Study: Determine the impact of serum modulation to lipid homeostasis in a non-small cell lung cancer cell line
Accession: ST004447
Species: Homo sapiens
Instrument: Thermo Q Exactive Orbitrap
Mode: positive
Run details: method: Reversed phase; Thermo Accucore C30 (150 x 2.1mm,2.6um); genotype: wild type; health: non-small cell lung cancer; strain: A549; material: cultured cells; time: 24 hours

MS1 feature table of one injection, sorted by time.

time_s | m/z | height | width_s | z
135 | 306.154 | 1.8e5 | 22 | -
135 | 273.133 | 1.5e5 | 24 | -
135 | 485.235 | 1.4e5 | 18 | -
135 | 299.076 | 1.4e5 | 18 | -
135 | 293.078 | 1.3e5 | 20 | -
135 | 591.224 | 1.3e5 | 19 | -
135 | 483.220 | 1.3e5 | 20 | -
135 | 267.083 | 1.1e5 | 6 | -
135 | 337.162 | 9.8e5 | 20 | 1
135 | 295.151 | 8.0e5 | 20 | -
135 | 304.175 | 7.8e5 | 29 | -
135 | 348.201 | 7.4e5 | 29 | -
135 | 351.177 | 6.7e5 | 23 | -
135 | 339.178 | 6.7e5 | 22 | -
135 | 272.149 | 6.2e5 | 25 | -
135 | 316.175 | 6.0e5 | 26 | -
135 | 259.113 | 5.9e5 | 24 | -
135 | 365.157 | 5.2e5 | 20 | -
135 | 276.180 | 5.1e5 | 28 | -
135 | 311.089 | 5.0e5 | 20 | -
135 | 351.141 | 4.3e5 | 19 | -
135 | 395.167 | 4.0e5 | 20 | -
135 | 407.204 | 3.6e5 | 25 | -
135 | 332.170 | 3.6e5 | 25 | -
135 | 337.125 | 3.5e5 | 20 | -
135 | 300.180 | 3.4e5 | 26 | -
135 | 302.159 | 3.3e5 | 23 | -
135 | 329.156 | 3.3e5 | 20 | -
135 | 285.130 | 3.0e5 | 18 | -
135 | 283.153 | 2.7e5 | 12 | -
135 | 469.240 | 2.4e5 | 25 | -
135 | 381.131 | 2.2e5 | 26 | -
135 | 446.238 | 2.1e5 | 29 | -
135 | 358.186 | 2.0e5 | 26 | -
135 | 225.112 | 1.8e5 | 26 | -
135 | 451.194 | 1.7e5 | 20 | -
135 | 343.210 | 1.7e5 | 38 | -
135 | 367.115 | 1.7e5 | 25 | -
135 | 240.180 | 1.6e5 | 20 | -
135 | 415.193 | 1.6e5 | 17 | -
